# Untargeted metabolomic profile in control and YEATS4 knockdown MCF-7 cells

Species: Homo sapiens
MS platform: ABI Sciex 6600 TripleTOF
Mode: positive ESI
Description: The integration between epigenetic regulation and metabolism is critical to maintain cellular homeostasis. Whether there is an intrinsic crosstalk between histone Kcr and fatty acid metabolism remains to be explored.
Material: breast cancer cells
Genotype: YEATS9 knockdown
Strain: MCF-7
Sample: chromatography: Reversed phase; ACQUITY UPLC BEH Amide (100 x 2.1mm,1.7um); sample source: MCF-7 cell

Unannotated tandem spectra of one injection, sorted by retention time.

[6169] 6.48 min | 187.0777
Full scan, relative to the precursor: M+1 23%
peakList <- data.frame(productMz = c(40.9632, 70.0666, 72.0676, 79.0935, 79.8728, 81.0477, 82.0579, 84.0482, 113.8816, 142.0628),
  rel = c(50.0, 50.0, 25.0, 21.4, 21.4, 25.0, 25.0, 100.0, 25.0, 25.0))

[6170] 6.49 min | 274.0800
peakList <- data.frame(productMz = c(56.0513, 71.0737, 84.0456, 86.0988, 98.9915, 102.0618, 104.1094, 125.0033, 180.9882, 184.0812),
  rel = c(70.4, 18.0, 45.1, 18.0, 27.1, 100.0, 82.4, 36.1, 18.0, 18.0))

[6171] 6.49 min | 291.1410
peakList <- data.frame(productMz = c(60.0588, 70.0678, 71.0500, 99.0601, 102.0590, 115.0966, 116.0181, 150.0602, 175.1243, 273.1168),
  rel = c(19.4, 100.0, 19.4, 19.4, 19.4, 19.4, 19.4, 19.4, 38.7, 38.7))

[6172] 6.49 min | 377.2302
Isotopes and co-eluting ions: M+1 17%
peakList <- data.frame(productMz = c(70.0655, 116.0741, 130.0931, 158.0980, 175.1243, 203.1095, 259.1555, 333.1987, 360.2041, 377.2311),
  rel = c(19.8, 18.2, 11.6, 22.4, 86.1, 17.3, 14.0, 19.6, 12.0, 100.0))

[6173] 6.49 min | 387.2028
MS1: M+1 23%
peakList <- data.frame(productMz = c(70.0655, 141.1079, 169.1029, 175.1188, 201.0936, 259.1488, 290.1478, 298.1523, 342.1936, 377.2311),
  rel = c(100.0, 33.1, 41.6, 21.1, 44.9, 12.6, 12.6, 16.8, 12.6, 52.6))

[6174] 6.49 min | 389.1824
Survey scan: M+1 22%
peakList <- data.frame(productMz = c(70.0690, 84.0843, 101.0633, 129.0597, 134.0484, 141.1063, 142.1131, 171.1210, 175.1262, 185.0951),
  rel = c(100.0, 60.0, 40.0, 60.0, 40.0, 40.0, 40.0, 60.0, 40.0, 40.0))

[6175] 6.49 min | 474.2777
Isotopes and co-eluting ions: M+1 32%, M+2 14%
peakList <- data.frame(productMz = c(70.0678, 129.1044, 230.1542, 244.1751, 254.1103, 271.1300, 323.1856, 327.1237, 442.4875, 474.2807),
  rel = c(17.0, 80.8, 25.5, 25.5, 25.5, 17.0, 33.9, 25.5, 17.0, 100.0))

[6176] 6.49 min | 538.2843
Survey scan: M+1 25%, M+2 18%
peakList <- data.frame(productMz = c(120.0843, 170.0949, 171.0824, 281.0541, 283.0579, 317.1530, 335.1615, 416.0432, 417.0614, 538.2797),
  rel = c(17.8, 8.9, 8.9, 35.6, 35.6, 17.8, 17.8, 17.8, 17.8, 100.0))

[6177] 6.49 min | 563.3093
peakList <- data.frame(productMz = c(104.0563, 129.1060, 246.1864, 260.1610, 341.0325, 377.2366, 488.1100, 503.0675, 526.7281, 563.3154),
  rel = c(13.9, 34.7, 20.8, 20.8, 13.9, 13.9, 13.9, 13.9, 13.9, 100.0))

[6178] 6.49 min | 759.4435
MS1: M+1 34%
peakList <- data.frame(productMz = c(61.9124, 112.0875, 129.1108, 131.1564, 281.0635, 485.1895, 504.1398, 563.3120, 757.0869, 759.4476),
  rel = c(0.9, 0.9, 1.9, 0.9, 1.9, 1.9, 2.8, 2.8, 1.9, 100.0))

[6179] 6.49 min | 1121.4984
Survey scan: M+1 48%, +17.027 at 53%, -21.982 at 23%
peakList <- data.frame(productMz = c(63.0845, 65.0224, 135.0721, 144.9027, 198.0738, 219.8006, 235.8949, 303.2212, 759.4514, 1121.5012),
  rel = c(2.9, 2.9, 2.9, 2.9, 2.9, 2.9, 2.9, 2.9, 43.4, 100.0))

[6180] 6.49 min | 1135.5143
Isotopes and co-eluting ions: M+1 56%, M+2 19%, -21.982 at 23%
peakList <- data.frame(productMz = c(73.0373, 239.0634, 240.1511, 264.7670, 272.8799, 312.8255, 327.2432, 339.6636, 1118.1527, 1121.4965),
  rel = c(12.5, 12.5, 12.5, 12.5, 12.5, 12.5, 12.5, 12.5, 25.0, 100.0))

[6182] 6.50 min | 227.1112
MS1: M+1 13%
peakList <- data.frame(productMz = c(70.0678, 84.0443, 95.0822, 103.0124, 110.0760, 116.0711, 124.0905, 125.0787, 136.0834, 145.1311),
  rel = c(50.0, 100.0, 25.0, 25.0, 75.0, 25.0, 25.0, 25.0, 25.0, 21.4))

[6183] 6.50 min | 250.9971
peakList <- data.frame(productMz = c(59.0480, 84.0482, 114.0571, 130.0547, 142.0561, 170.0821, 174.0992, 196.9736, 216.1220, 223.9812),
  rel = c(5.8, 8.8, 5.8, 8.8, 5.8, 5.8, 5.8, 25.4, 5.8, 100.0))

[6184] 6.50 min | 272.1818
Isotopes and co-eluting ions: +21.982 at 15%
peakList <- data.frame(productMz = c(70.0643, 75.0264, 84.0469, 97.0810, 98.0569, 112.0904, 116.0757, 135.0607, 175.1262, 178.9915),
  rel = c(100.0, 16.7, 11.1, 11.1, 11.1, 11.1, 16.7, 11.1, 16.7, 16.7))

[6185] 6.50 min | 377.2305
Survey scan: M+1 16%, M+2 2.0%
peakList <- data.frame(productMz = c(70.0666, 116.0726, 130.0899, 158.0980, 175.1243, 203.1115, 254.1349, 259.1488, 333.2038, 377.2284),
  rel = c(17.6, 10.4, 14.3, 17.8, 80.0, 19.7, 9.8, 14.8, 16.9, 100.0))

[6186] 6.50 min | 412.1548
peakList <- data.frame(productMz = c(130.0563, 162.0309, 175.1225, 216.1034, 234.1046, 245.0719, 254.1416, 333.2012, 377.2311, 412.1566),
  rel = c(27.4, 27.4, 86.3, 36.5, 36.5, 27.4, 27.4, 36.5, 100.0, 36.5))

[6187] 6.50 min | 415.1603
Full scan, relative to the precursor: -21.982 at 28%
peakList <- data.frame(productMz = c(65.0451, 70.0655, 74.0593, 84.0817, 129.1092, 166.0520, 243.1046, 295.1098, 398.1321, 415.1607),
  rel = c(15.4, 23.1, 7.7, 7.7, 15.4, 15.4, 15.4, 30.8, 15.4, 100.0))

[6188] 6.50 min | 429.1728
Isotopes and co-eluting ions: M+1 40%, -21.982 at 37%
peakList <- data.frame(productMz = c(76.0242, 122.0745, 123.0578, 156.0636, 179.0536, 256.1035, 300.1236, 308.1008, 366.1336, 429.1766),
  rel = c(7.5, 100.0, 9.4, 51.9, 9.4, 7.5, 45.1, 10.5, 7.5, 70.3))

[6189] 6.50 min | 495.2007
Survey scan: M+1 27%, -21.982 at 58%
peakList <- data.frame(productMz = c(70.0666, 123.0562, 238.0866, 243.1068, 245.1335, 275.0875, 358.1320, 375.1568, 429.1737, 495.1961),
  rel = c(6.4, 4.3, 6.4, 8.6, 4.3, 6.4, 39.1, 13.0, 8.6, 100.0))

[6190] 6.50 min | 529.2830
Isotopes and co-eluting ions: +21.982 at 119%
peakList <- data.frame(productMz = c(148.0783, 169.1066, 316.1651, 358.1479, 374.0579, 375.2194, 382.2263, 387.2046, 414.1934, 495.2086),
  rel = c(14.7, 29.3, 100.0, 29.3, 22.0, 14.7, 29.3, 22.0, 14.7, 55.5))

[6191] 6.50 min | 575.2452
peakList <- data.frame(productMz = c(70.0655, 72.0820, 79.9281, 129.0916, 231.1061, 316.1676, 327.1288, 345.1402, 557.2212, 575.2390),
  rel = c(18.7, 18.7, 9.4, 9.4, 18.7, 28.1, 94.2, 18.7, 28.1, 100.0))

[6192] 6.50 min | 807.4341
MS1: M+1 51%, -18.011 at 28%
peakList <- data.frame(productMz = c(93.9754, 120.0057, 136.0785, 170.8546, 178.0189, 196.7705, 327.1339, 557.2709, 575.3098, 807.4323),
  rel = c(3.0, 3.0, 3.0, 3.0, 3.0, 3.0, 6.1, 15.1, 6.1, 100.0))

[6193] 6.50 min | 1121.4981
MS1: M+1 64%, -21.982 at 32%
peakList <- data.frame(productMz = c(71.9210, 108.0623, 114.0781, 161.1324, 211.1817, 218.2698, 255.3035, 257.0986, 807.4403, 1121.4871),
  rel = c(3.8, 3.8, 3.8, 3.8, 3.8, 3.8, 3.8, 3.8, 15.2, 100.0))

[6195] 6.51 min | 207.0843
peakList <- data.frame(productMz = c(77.0312, 83.9955, 100.0206, 106.0702, 120.0613, 125.0364, 127.0877, 149.0446, 151.0622, 165.0901),
  rel = c(50.0, 50.0, 50.0, 100.0, 50.0, 50.0, 50.0, 50.0, 50.0, 50.0))

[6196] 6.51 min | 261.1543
peakList <- data.frame(productMz = c(46.0654, 70.0667, 88.0410, 96.0440, 98.0654, 98.9749, 100.0797, 174.0011, 215.1501, 261.1574),
  rel = c(9.3, 13.9, 9.3, 9.3, 9.3, 9.3, 13.9, 13.9, 100.0, 66.6))

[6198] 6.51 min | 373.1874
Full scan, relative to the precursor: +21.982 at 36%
peakList <- data.frame(productMz = c(70.0655, 84.0831, 110.0717, 116.0712, 127.0892, 129.1061, 153.0673, 155.0856, 171.9993, 198.0938),
  rel = c(45.6, 17.1, 22.7, 11.4, 22.7, 100.0, 11.4, 45.2, 11.4, 22.7))

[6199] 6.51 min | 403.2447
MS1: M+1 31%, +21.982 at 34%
peakList <- data.frame(productMz = c(70.0644, 155.0821, 158.0982, 175.1301, 201.1297, 231.0999, 256.1375, 261.1142, 288.2099, 403.2468),
  rel = c(75.8, 60.6, 30.3, 30.3, 60.6, 30.3, 30.3, 30.3, 30.3, 100.0))

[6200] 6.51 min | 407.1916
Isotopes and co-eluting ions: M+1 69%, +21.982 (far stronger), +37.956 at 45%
peakList <- data.frame(productMz = c(126.0599, 129.1045, 187.0718, 204.1063, 213.1327, 231.1041, 310.1841, 323.2036, 347.0544, 371.1610),
  rel = c(100.0, 40.0, 60.0, 60.0, 40.0, 40.0, 40.0, 40.0, 40.0, 40.0))

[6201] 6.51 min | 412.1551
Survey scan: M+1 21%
peakList <- data.frame(productMz = c(130.0564, 142.0378, 170.0364, 179.0519, 188.0958, 199.1098, 216.0974, 234.1027, 245.0700, 291.0849),
  rel = c(27.3, 27.3, 27.3, 27.3, 27.3, 27.3, 100.0, 75.0, 40.9, 27.3))

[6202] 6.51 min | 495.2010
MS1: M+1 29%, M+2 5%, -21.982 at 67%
peakList <- data.frame(productMz = c(115.9501, 120.1521, 243.1071, 245.1272, 275.0878, 340.1277, 358.1296, 362.0446, 375.1626, 495.2028),
  rel = c(2.7, 2.7, 8.1, 8.1, 8.1, 5.4, 61.2, 5.4, 10.8, 100.0))

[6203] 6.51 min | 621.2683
peakList <- data.frame(productMz = c(52.9833, 66.0201, 98.1350, 164.1543, 178.0678, 180.0933, 200.0509, 278.2811, 358.1403, 495.1997),
  rel = c(5.1, 5.1, 5.1, 10.1, 5.1, 100.0, 5.1, 10.1, 15.2, 25.4))

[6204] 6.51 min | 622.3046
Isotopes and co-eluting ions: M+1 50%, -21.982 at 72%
peakList <- data.frame(productMz = c(108.1472, 166.9807, 180.0914, 181.1075, 182.2194, 270.1245, 277.3066, 295.8082, 493.2533, 622.3130),
  rel = c(4.6, 4.6, 31.3, 4.6, 4.6, 4.6, 4.6, 9.2, 9.2, 100.0))

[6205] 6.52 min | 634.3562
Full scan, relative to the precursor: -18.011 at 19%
peakList <- data.frame(productMz = c(43.9471, 70.0667, 74.9923, 104.1123, 115.1012, 120.0721, 133.0675, 258.1116, 622.3060, 634.3538),
  rel = c(2.1, 2.1, 2.1, 2.1, 2.1, 2.1, 4.1, 4.1, 6.2, 100.0))

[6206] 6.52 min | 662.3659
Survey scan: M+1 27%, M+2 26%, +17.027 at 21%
peakList <- data.frame(productMz = c(70.0655, 86.1054, 148.9725, 182.1777, 211.8707, 230.2333, 270.1153, 330.1073, 634.3431, 662.3573),
  rel = c(15.1, 15.1, 15.1, 15.1, 15.1, 30.2, 15.1, 30.2, 75.2, 100.0))

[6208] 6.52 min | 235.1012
peakList <- data.frame(productMz = c(56.0314, 60.0468, 62.9306, 70.0691, 84.0483, 102.0619, 111.0796, 114.0407, 126.0520, 139.8305),
  rel = c(25.0, 100.0, 25.0, 25.0, 100.0, 25.0, 25.0, 25.0, 25.0, 50.0))

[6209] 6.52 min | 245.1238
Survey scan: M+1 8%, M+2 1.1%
peakList <- data.frame(productMz = c(70.0667),
  rel = c(100.0))

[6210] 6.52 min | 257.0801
peakList <- data.frame(productMz = c(70.0679, 86.1002, 97.0313, 125.0018, 136.0623, 137.0674, 184.0776, 216.0313),
  rel = c(100.0, 7.8, 4.9, 3.1, 11.5, 2.3, 5.3, 4.6))

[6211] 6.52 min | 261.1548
peakList <- data.frame(productMz = c(60.0817, 70.0679, 98.9846, 100.0797, 118.0861, 136.0655, 138.0596, 142.0345, 158.0310, 215.1501),
  rel = c(9.6, 19.1, 9.6, 9.6, 9.6, 9.6, 9.6, 9.6, 9.6, 100.0))

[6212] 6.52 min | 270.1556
peakList <- data.frame(productMz = c(53.0365, 70.0679, 88.0212, 95.0590, 98.0654, 134.0290, 173.0995, 180.1046, 208.1093, 261.1528),
  rel = c(3.8, 100.0, 11.4, 3.8, 3.8, 15.2, 24.9, 7.6, 7.6, 7.6))

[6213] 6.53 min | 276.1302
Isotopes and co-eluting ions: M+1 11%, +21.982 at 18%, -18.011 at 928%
peakList <- data.frame(productMz = c(44.0505, 70.0691, 74.0606, 83.0617, 84.0470, 101.0719, 102.0562, 130.0564, 147.0831, 175.1208),
  rel = c(86.4, 21.9, 13.0, 13.0, 100.0, 9.7, 25.9, 16.2, 16.2, 18.9))

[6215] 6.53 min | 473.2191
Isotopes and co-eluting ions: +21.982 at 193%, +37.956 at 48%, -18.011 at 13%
peakList <- data.frame(productMz = c(73.0373, 126.0584, 156.0813, 211.0941, 213.0978, 235.0886, 252.1228, 253.1057, 270.1269, 353.1735),
  rel = c(20.6, 20.6, 30.9, 20.6, 30.9, 30.9, 41.2, 76.0, 100.0, 30.9))

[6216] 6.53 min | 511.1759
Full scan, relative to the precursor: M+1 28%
peakList <- data.frame(productMz = c(70.0691, 117.0149, 145.0602, 146.0521, 147.0831, 155.8988, 156.0813, 374.1317, 473.3053, 511.1730),
  rel = c(6.7, 6.7, 6.7, 6.7, 6.7, 6.7, 6.7, 13.5, 13.5, 100.0))

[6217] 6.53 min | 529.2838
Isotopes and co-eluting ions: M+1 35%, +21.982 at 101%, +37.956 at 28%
peakList <- data.frame(productMz = c(141.1064, 143.0899, 169.1067, 184.0814, 219.0950, 240.1426, 316.1605, 351.1296, 374.0501, 387.1967),
  rel = c(7.5, 7.5, 23.2, 7.5, 7.5, 7.5, 100.0, 7.5, 14.9, 34.1))

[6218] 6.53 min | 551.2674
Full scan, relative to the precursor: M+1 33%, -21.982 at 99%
peakList <- data.frame(productMz = c(136.0754, 150.9016, 177.0248, 182.1606, 243.0545, 245.1228, 316.1555, 422.2208, 478.8770, 551.2630),
  rel = c(1.5, 1.5, 1.5, 1.5, 3.0, 3.0, 4.4, 8.6, 3.0, 100.0))

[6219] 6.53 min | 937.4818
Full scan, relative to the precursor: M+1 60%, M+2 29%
peakList <- data.frame(productMz = c(49.0462, 98.1363, 138.1488, 170.8566, 181.8288, 190.9767, 202.0635, 551.2663, 561.1765, 937.4755),
  rel = c(3.3, 3.3, 3.3, 3.3, 3.3, 3.3, 3.3, 19.3, 6.6, 100.0))

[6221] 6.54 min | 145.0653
peakList <- data.frame(productMz = c(62.9306, 103.9575, 131.9657),
  rel = c(100.0, 15.2, 10.3))

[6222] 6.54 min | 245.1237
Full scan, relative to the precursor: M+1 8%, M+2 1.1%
peakList <- data.frame(productMz = c(70.0667),
  rel = c(100.0))

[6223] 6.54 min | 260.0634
peakList <- data.frame(productMz = c(42.0351, 70.0667, 88.0410, 98.9860),
  rel = c(3.0, 100.0, 19.8, 25.7))

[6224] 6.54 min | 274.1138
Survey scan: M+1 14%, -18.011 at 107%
peakList <- data.frame(productMz = c(42.0351, 84.0470, 86.0246, 88.0436, 99.0573, 102.0590, 104.1080, 130.0515, 145.0618, 153.0690),
  rel = c(5.4, 47.4, 7.2, 5.4, 100.0, 14.4, 21.2, 17.4, 13.0, 13.2))

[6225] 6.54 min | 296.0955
peakList <- data.frame(productMz = c(46.0664, 49.9538, 84.0431, 86.1028, 87.0495, 99.0573, 102.0548, 104.1094, 149.0274, 251.0728),
  rel = c(100.0, 8.0, 16.1, 16.1, 16.1, 24.1, 16.1, 54.7, 24.1, 16.1))

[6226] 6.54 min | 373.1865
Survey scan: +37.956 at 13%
peakList <- data.frame(productMz = c(70.0679, 84.0830, 101.0733, 102.0562, 116.0742, 127.0908, 129.1061, 136.0638, 155.0891, 198.0957),
  rel = c(100.0, 18.5, 12.3, 18.5, 12.3, 18.5, 55.0, 12.3, 30.8, 30.8))

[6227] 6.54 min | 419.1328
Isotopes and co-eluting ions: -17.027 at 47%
peakList <- data.frame(productMz = c(43.0544, 57.0724, 71.0891, 85.1029, 91.8837, 122.0746, 126.0425, 149.0291, 198.0897, 298.0676),
  rel = c(11.6, 23.2, 58.0, 23.2, 11.6, 100.0, 23.2, 23.2, 23.2, 23.2))

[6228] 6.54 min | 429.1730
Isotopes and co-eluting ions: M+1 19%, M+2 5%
peakList <- data.frame(productMz = c(122.0761, 156.0637, 179.0556, 199.0780, 233.0674, 300.1262, 308.1035, 372.1497, 412.1426, 429.1768),
  rel = c(100.0, 38.1, 10.0, 4.1, 2.9, 32.0, 6.6, 3.9, 4.6, 57.9))

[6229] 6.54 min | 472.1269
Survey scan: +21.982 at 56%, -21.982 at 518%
peakList <- data.frame(productMz = c(70.0690, 122.0746, 129.1061, 156.0690, 183.1577, 262.1484, 274.0398, 300.1311, 305.0988, 429.1768),
  rel = c(25.3, 63.2, 38.0, 38.0, 38.0, 50.6, 50.6, 50.6, 38.0, 100.0))

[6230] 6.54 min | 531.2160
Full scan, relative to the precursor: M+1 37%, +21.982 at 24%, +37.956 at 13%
peakList <- data.frame(productMz = c(51.9045, 70.0655, 129.1109, 140.0167, 145.0618, 147.0848, 226.1297, 243.0522, 252.1428, 327.1366),
  rel = c(10.3, 10.3, 10.3, 20.6, 10.3, 10.3, 20.6, 20.6, 20.6, 100.0))

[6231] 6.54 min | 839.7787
peakList <- data.frame(productMz = c(43.9135, 71.9890, 117.0468, 125.1306, 150.0826, 154.9194, 274.0374, 327.1366, 531.2148, 814.8977),
  rel = c(50.0, 50.0, 50.0, 50.0, 50.0, 50.0, 50.0, 100.0, 100.0, 100.0))

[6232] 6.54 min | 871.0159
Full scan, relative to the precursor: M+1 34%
peakList <- data.frame(productMz = c(72.0832, 169.0171, 186.1560, 216.8375, 230.2268, 231.9466, 347.1642, 365.8596, 689.4073, 839.7817),
  rel = c(20.0, 20.0, 20.0, 20.0, 20.0, 20.0, 40.0, 40.0, 60.0, 100.0))

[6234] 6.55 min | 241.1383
peakList <- data.frame(productMz = c(96.0729, 98.9790, 109.0801, 126.1104, 150.1050, 170.1005, 197.0388, 222.2034, 223.1618, 226.1487),
  rel = c(10.1, 100.0, 16.9, 10.1, 6.8, 6.8, 6.8, 6.8, 6.8, 6.8))

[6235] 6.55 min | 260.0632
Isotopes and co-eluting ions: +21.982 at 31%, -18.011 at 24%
peakList <- data.frame(productMz = c(42.0351, 60.0468, 70.0314, 75.0471, 76.0230, 80.9756, 88.0423, 98.9874, 106.0528, 173.0292),
  rel = c(8.8, 6.2, 14.7, 4.6, 4.6, 6.2, 95.8, 100.0, 6.2, 7.7))
